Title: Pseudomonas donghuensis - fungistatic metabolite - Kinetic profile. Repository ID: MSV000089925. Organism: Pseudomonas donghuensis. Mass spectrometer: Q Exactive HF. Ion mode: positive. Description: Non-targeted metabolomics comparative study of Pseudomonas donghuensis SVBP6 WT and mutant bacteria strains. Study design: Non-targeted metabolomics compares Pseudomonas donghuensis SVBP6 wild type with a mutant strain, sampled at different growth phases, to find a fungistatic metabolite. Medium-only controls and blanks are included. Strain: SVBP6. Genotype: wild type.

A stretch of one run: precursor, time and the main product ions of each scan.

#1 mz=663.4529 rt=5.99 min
ProductMz:
55.0279 57.0705 147.1165 251.0465 327.0777 383.1402 439.2029 495.2653 551.3279 607.3904
RelativeIntensity:
3 24 2 3 40 50 63 100 36 8

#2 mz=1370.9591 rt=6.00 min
ProductMz:
223.2024 327.0772 383.1408 439.2036 440.2062 495.1889 495.2654 496.2682 551.3278 552.3271 607.3915 608.3923 663.4508 664.4551
RelativeIntensity:
12 16 35 60 29 9 100 48 46 25 43 27 18 18

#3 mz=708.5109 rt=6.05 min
ProductMz:
55.0279 57.0705 222.9340 327.0777 383.1399 439.2024 495.2651 551.3279 607.3896 663.4512
RelativeIntensity:
3 15 3 22 42 59 100 53 30 7

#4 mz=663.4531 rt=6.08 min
ProductMz:
55.0281 57.0705 147.1169 251.0466 307.1087 327.0776 383.1401 439.2027 495.2651 551.3279 607.3907
RelativeIntensity:
4 30 3 5 2 50 60 69 100 35 6

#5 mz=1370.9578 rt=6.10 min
ProductMz:
277.9009 303.3246 327.0772 383.1407 431.7511 439.2031 494.6588 495.2655 495.3485 551.2346 551.3270 607.3906 663.4530 1322.8247
RelativeIntensity:
2 8 9 21 3 51 2 100 3 4 60 60 36 2

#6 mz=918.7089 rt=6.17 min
ProductMz:
150.1287 201.9967 327.0780 377.4052 383.1398 439.2023 495.2654 551.3278 573.8538 607.3915 663.4466
RelativeIntensity:
2 2 28 2 46 59 100 49 2 27 7

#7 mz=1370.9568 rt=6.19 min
ProductMz:
165.2130 196.2471 218.8059 303.3255 327.0778 333.8684 383.1413 439.2030 495.2654 551.3280 573.7692 607.3909 663.4542 804.9700
RelativeIntensity:
4 4 21 7 12 3 33 68 100 63 4 54 37 4

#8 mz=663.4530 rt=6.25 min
ProductMz:
55.0281 57.0705 147.1167 251.0461 327.0776 383.1400 439.2027 495.2653 551.3278 607.3898
RelativeIntensity:
4 24 3 3 41 53 73 100 36 8

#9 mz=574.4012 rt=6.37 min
ProductMz:
57.0705 74.0969 218.9217 445.2520 501.3129 568.2464
RelativeIntensity:
13 100 27 5 14 5

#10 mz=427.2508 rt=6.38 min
ProductMz:
197.0114 198.9908 213.0063 214.9856 219.8306 229.0012 230.9808 232.9960 247.0115 265.0736 279.0890 281.0685 297.0636 427.2507
RelativeIntensity:
18 17 32 65 9 100 15 19 23 21 8 20 16 46

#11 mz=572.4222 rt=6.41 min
ProductMz:
57.0704 63.9025 74.0970 92.0311 223.1831 223.2055 269.2455 331.1461 351.8730 387.2058 443.2697 499.3318
RelativeIntensity:
8 4 100 4 7 4 4 8 4 12 37 10

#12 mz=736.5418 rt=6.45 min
ProductMz:
57.0706 74.0969 87.0886 163.9738 303.3338 383.1385 439.1990 468.9390 495.2625 551.3236 607.3962
RelativeIntensity:
13 100 3 3 6 7 8 3 13 6 3

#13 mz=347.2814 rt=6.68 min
ProductMz:
57.0704 71.0859 133.0529 134.0599 147.0670 148.0756 240.2306 303.3425 330.2787 347.2805
RelativeIntensity:
8 4 3 35 3 100 12 3 83 15

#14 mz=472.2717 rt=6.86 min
ProductMz:
74.0969 92.9116 93.1070 101.1242 153.8713 179.9819 219.2519 219.2708 281.0354 303.3134 421.9316
RelativeIntensity:
100 6 6 6 6 6 11 15 6 6 6

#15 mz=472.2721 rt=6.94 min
ProductMz:
74.0970 109.9723 154.1234 219.2666 219.7617 219.7809 219.8015 219.8258 303.3167
RelativeIntensity:
100 6 6 7 9 11 9 8 9

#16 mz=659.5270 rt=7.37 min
ProductMz:
57.0705 74.0969 105.0299 110.0438 127.8807 296.8870 303.3157 306.1253 321.0632 362.1881 418.2508 474.3125 530.3745 586.4413
RelativeIntensity:
10 65 3 3 3 4 6 14 3 26 42 100 48 20

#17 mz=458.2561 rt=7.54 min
ProductMz:
74.0969 78.0077 193.8123 223.1874
RelativeIntensity:
100 5 6 12

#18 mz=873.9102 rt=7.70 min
ProductMz:
69.0701 71.0862 106.1090 201.9502 223.1778 223.1979 228.2319 347.8286 424.4506 434.0011 450.4656 857.9528
RelativeIntensity:
11 12 5 5 9 5 31 5 100 5 98 5

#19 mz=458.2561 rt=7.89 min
ProductMz:
70.0933 70.9521 74.0970 223.1806 303.3178 404.9497 418.0761
RelativeIntensity:
6 8 100 7 7 8 8

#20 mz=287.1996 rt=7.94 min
ProductMz:
54.7354 57.0705 74.0969 96.9636 108.1979 110.7480 221.5261 221.5493
RelativeIntensity:
5 11 100 5 5 5 7 13

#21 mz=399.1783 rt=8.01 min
ProductMz:
76.9303 105.0785 142.9383 223.1769 267.1382 337.7592 399.1782
RelativeIntensity:
4 5 27 10 5 5 100

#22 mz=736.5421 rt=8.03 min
ProductMz:
57.0705 74.0969 327.0773 383.1396 439.2021 495.2649 551.3257 607.3866
RelativeIntensity:
12 100 2 4 7 11 7 4

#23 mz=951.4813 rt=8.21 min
ProductMz:
74.0969 147.1854 223.1636 223.1839 259.1681 287.1982 438.8674 464.5211 607.7467 637.5209 782.1734
RelativeIntensity:
100 4 5 6 28 13 4 4 4 5 4

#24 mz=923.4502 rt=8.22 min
ProductMz:
74.0970 173.0943 177.8827 222.1543 241.2098 259.1679 453.1625 453.3984 898.0296
RelativeIntensity:
100 6 7 14 6 45 5 6 7

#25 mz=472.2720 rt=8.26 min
ProductMz:
74.0970 114.0222 114.8872 123.9691 219.2702 223.1894 367.3645
RelativeIntensity:
100 5 5 5 12 7 6

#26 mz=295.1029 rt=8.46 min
ProductMz:
52.0696 73.0471 91.0578 189.8252 220.1959 225.0418 266.9983 281.0505 283.0295
RelativeIntensity:
4 17 25 5 19 11 33 23 100

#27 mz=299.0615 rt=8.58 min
ProductMz:
66.9357 73.0472 77.0565 91.0572 177.9598 268.9958 283.0286 283.3140 285.0276 299.0610
RelativeIntensity:
7 12 8 12 9 15 11 9 35 100

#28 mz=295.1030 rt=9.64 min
ProductMz:
73.0474 91.0577 223.1589 225.0422 229.0010 265.0196 266.9987 281.0504 283.0301 285.0054
RelativeIntensity:
18 29 3 11 2 5 37 20 100 2
